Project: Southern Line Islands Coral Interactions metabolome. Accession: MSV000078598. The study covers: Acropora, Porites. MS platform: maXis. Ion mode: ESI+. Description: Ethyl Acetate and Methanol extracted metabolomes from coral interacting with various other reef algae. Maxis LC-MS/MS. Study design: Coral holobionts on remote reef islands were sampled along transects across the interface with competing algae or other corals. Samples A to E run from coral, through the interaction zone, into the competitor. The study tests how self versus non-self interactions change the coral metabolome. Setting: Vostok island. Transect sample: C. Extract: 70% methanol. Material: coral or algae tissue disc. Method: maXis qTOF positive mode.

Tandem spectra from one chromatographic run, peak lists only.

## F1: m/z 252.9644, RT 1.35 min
104.105 24
143.949 37
156.978 37
160.121 24
162.944 29
164.967 32
175.030 31
191.915 21
198.928 100
199.076 22
209.916 20
216.937 80
218.944 29
221.896 35
231.019 27
234.902 24
234.956 23
235.962 17
236.945 30
237.928 30

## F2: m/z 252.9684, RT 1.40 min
134.941 31
138.957 30
144.905 20
167.904 24
179.921 19
183.911 20
198.927 51
199.918 29
200.934 35
202.063 22
208.925 26
216.941 28
217.938 22
224.874 22
232.941 39
232.965 28
234.952 100
235.930 15
236.147 13

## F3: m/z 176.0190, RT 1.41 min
100.027 36
100.957 36
101.033 32
105.070 21
105.853 23
106.930 34
106.996 30
116.932 27
116.975 44
117.961 39
118.961 28
122.950 34
123.113 36
130.014 35
132.981 27
134.936 29
134.976 30
138.953 78
140.959 47
150.947 32
156.959 95
156.978 23
157.968 100
158.954 34
158.958 31
158.975 36
168.961 39
174.113 36

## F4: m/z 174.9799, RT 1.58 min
65.885 26
97.970 34
100.071 39
100.949 21
106.994 38
116.930 53
116.975 37
117.946 30
120.919 30
120.951 38
126.977 27
130.013 28
132.903 32
136.977 26
138.953 98
139.958 18
140.957 100
142.986 48
145.014 41
146.966 36
147.000 16
148.966 30
154.074 38
156.960 84
157.960 34
158.970 66
161.110 44
172.977 42

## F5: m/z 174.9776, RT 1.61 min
97.970 25
109.101 35
115.985 29
116.930 46
116.975 100
120.950 30
127.045 30
131.962 30
133.025 32
133.977 34
138.949 39
138.965 39
139.953 28
140.962 36
142.979 8
151.940 43
152.962 32
156.964 67
157.153 11
157.961 31
158.964 30

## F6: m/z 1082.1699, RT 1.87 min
99.914 23
144.081 82
145.088 23
155.061 31
158.087 24
161.107 100
855.536 23
905.579 14
910.545 25
932.647 14
1078.969 24

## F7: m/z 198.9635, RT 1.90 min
105.943 13
106.987 32
107.993 17
116.929 26
116.971 24
122.948 25
123.078 18
132.894 23
134.941 19
138.952 68
139.970 21
140.950 72
141.957 18
142.926 30
146.944 24
155.031 18
156.964 89
157.957 23
158.962 30
160.963 38
162.972 36
166.954 22
168.961 22
174.973 100
175.974 26
176.907 31
176.980 19
194.988 22

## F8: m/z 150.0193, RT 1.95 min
106.064 25
116.931 100
133.070 37
137.938 31

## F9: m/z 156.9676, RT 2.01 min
53.039 40
89.085 13
89.951 33
97.956 46
98.959 25
106.962 90
106.993 51
115.969 57
116.930 59
116.964 51
116.971 32
116.976 56
124.975 47
125.970 52
133.977 100
134.950 39
134.996 15
136.972 7
138.952 37
142.964 44
142.981 59
148.975 41
149.980 28
154.905 31

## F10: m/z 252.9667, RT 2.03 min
104.949 15
120.954 16
156.978 26
164.929 30
164.952 13
198.928 100
199.924 28
200.929 40
201.150 12
216.937 47
218.917 34
228.888 41
233.920 44
234.951 96
235.952 37
237.925 26
248.954 20

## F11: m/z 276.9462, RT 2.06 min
116.924 31
134.939 17
135.066 38
139.003 30
152.952 22
158.896 35
162.931 37
163.035 38
173.933 42
179.007 28
181.916 30
183.911 27
191.945 34
198.926 9
201.049 34
203.920 30
211.774 33
216.940 100
228.190 32
231.924 21
234.956 46
236.949 41
252.933 56

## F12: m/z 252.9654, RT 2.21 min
121.064 17
166.972 24
175.143 14
176.928 18
192.086 7
195.798 25
198.929 62
199.927 16
201.922 14
214.908 18
216.938 45
217.938 18
218.938 21
234.954 100
235.958 17
236.938 21

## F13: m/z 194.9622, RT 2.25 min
98.019 55
105.949 35
107.956 41
108.076 31
110.004 27
113.939 30
118.966 35
120.947 39
128.018 32
128.952 23
134.071 34
134.944 11
135.015 28
135.928 31
136.921 32
136.972 24
138.949 28
140.958 21
153.063 32
154.984 30
156.958 100
167.055 38
174.969 26
186.941 45

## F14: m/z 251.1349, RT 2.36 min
76.944 10
129.891 32
139.887 21
140.958 22
155.076 27
162.939 13
168.972 23
174.982 26
180.946 29
182.938 27
182.981 23
190.941 31
195.912 29
198.927 66
208.925 26
211.968 20
212.917 17
214.893 24
216.943 34
230.938 24
234.949 100
235.143 11
235.830 12
237.953 26
238.801 6

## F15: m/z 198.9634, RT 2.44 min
80.936 28
87.037 41
87.938 40
91.054 32
95.983 39
97.992 48
103.981 33
106.989 66
116.973 36
120.955 31
122.951 37
124.942 32
134.942 66
138.954 100
139.956 35
140.960 63
148.966 44
150.950 27
152.955 34
156.963 73
158.962 27
160.910 33
174.971 59
175.969 26
176.978 38
190.905 28

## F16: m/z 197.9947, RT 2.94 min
105.070 32
108.980 39
111.013 35
113.067 36
113.941 38
116.976 29
118.966 31
120.954 28
122.950 40
135.942 30
138.950 80
139.949 35
140.956 41
156.963 100
157.959 33
158.966 54
159.009 50
161.972 22
163.091 39
167.964 29
170.954 15
174.974 49
175.968 35
176.974 44
177.161 21

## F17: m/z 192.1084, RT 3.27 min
87.936 34
92.048 23
105.947 25
106.069 27
107.071 49
108.081 43
110.059 25
111.975 23
116.932 30
117.057 26
122.060 25
134.060 66
135.065 23
135.080 24
138.959 28
140.911 27
149.082 50
149.995 25
150.091 100
151.094 27
156.955 28
160.912 23
164.067 24
174.089 34
174.974 34
179.932 24
182.082 27
188.938 28

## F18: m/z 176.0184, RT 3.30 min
105.109 27
106.994 41
107.015 40
113.048 50
115.966 40
116.980 41
120.983 40
125.000 32
127.968 43
133.930 45
134.939 20
138.952 30
139.951 31
147.960 41
156.963 100
157.961 41
158.967 29
166.952 41
172.961 33

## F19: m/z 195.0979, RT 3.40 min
109.040 33
118.964 38
120.957 33
121.990 14
122.959 35
123.034 31
128.986 45
134.948 38
136.039 45
138.954 41
140.911 25
140.963 32
147.055 13
156.956 29
156.972 34
161.959 44
164.998 58
168.072 43
174.975 100

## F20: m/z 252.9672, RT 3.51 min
101.011 30
119.090 31
134.946 26
148.985 30
156.980 30
178.914 19
182.029 22
190.119 26
191.036 19
197.939 24
198.929 59
199.927 19
208.910 20
216.926 50
216.948 47
218.933 22
234.945 100
234.966 24
235.945 26
236.952 18

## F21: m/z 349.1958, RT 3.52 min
109.100 69
120.867 12
137.065 100
166.127 40
178.119 71
183.029 40
185.900 88
206.921 98
213.853 81
229.123 63
231.146 67
239.872 69
244.101 65
247.127 69
251.877 90
259.111 77
272.890 75
291.882 100
301.885 83
309.187 37
323.899 81
331.128 69
332.401 77
342.366 77

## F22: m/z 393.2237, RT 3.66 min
114.933 37
120.078 42
149.022 53
151.153 54
152.045 60
167.081 50
184.081 42
198.119 56
203.100 45
213.975 63
217.096 53
221.123 58
226.091 44
238.872 37
243.145 50
265.144 41
268.935 44
270.846 63
287.003 63
299.256 23
317.892 49
329.104 58
331.115 44
354.898 53
363.718 36
378.053 44
391.188 100

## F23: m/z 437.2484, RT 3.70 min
97.027 37
122.120 10
183.070 58
194.080 60
227.899 53
249.074 74
253.998 79
295.159 29
297.070 34
299.931 58
314.844 100
314.964 50
322.204 76
329.884 56
330.980 45
331.100 35
332.870 65
340.007 15
342.857 56
346.867 77
350.871 58
351.863 55
359.993 55
380.853 76
396.869 44
397.150 52
435.256 69
435.323 44

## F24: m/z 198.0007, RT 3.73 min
113.905 19
120.949 19
122.958 31
123.078 28
131.080 22
138.953 100
139.963 30
140.959 62
141.957 15
144.083 23
144.918 15
148.954 26
154.962 37
155.022 5
156.963 44
157.013 24
157.962 27
157.987 16
158.966 29
168.925 21
168.961 21
170.954 18
174.972 59
178.124 17

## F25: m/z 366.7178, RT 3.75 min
99.078 39
113.033 43
115.052 38
120.076 47
139.072 37
147.106 38
155.118 31
163.106 43
205.139 42
218.100 36
223.923 36
237.014 41
244.163 100
245.166 39
253.158 29
260.854 46
265.167 45
273.891 39
286.140 44
287.849 48
305.151 31
305.858 34
322.901 42
334.189 32
341.090 37
341.314 37
364.200 59
365.192 32

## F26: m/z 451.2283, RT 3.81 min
97.099 96
120.076 88
152.074 67
188.055 75
267.134 69
282.937 81
292.140 85
302.137 73
303.148 87
315.872 75
321.900 62
326.833 73
328.840 92
342.322 67
346.133 75
361.017 69
371.848 63
378.181 71
391.207 65
393.220 60
393.231 83
393.242 100
394.205 77
405.363 62
412.831 71
412.879 63
414.863 73
433.800 87

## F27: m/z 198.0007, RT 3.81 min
110.007 37
116.926 31
117.929 28
120.952 92
122.950 65
132.025 32
134.939 26
138.951 86
140.957 74
142.948 21
156.831 38
156.962 72
157.972 29
158.042 43
158.972 60
167.956 28
169.075 27
174.978 100
175.976 38
186.897 27

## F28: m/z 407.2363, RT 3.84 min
176.069 89
181.822 82
206.135 65
210.068 47
224.125 56
226.998 86
230.983 58
233.865 70
242.927 51
248.085 54
256.067 51
261.871 84
262.945 91
289.998 98
290.900 54
292.147 93
318.350 65
325.004 65
331.208 53
338.870 49
359.245 51
360.657 100
365.866 81
369.178 63
390.857 79
404.866 56
405.180 63
405.211 61

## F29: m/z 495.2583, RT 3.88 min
131.028 80
136.069 69
155.088 76
205.067 78
209.034 56
256.883 91
257.729 72
261.146 65
280.178 74
294.789 61
302.892 80
306.355 57
307.150 69
332.840 57
332.992 65
365.127 85
395.189 57
398.901 67
404.333 56
411.109 56
415.836 100
435.222 61
437.237 67
438.900 80
464.228 85
470.130 69
484.786 89
493.257 96

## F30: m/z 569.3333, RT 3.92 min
95.010 100
109.098 74
183.005 66
310.880 26
314.117 56
374.027 40
376.081 70
408.800 32
424.838 60
442.029 88
457.831 62
478.866 60
489.962 66
507.237 36
544.767 60
550.365 28
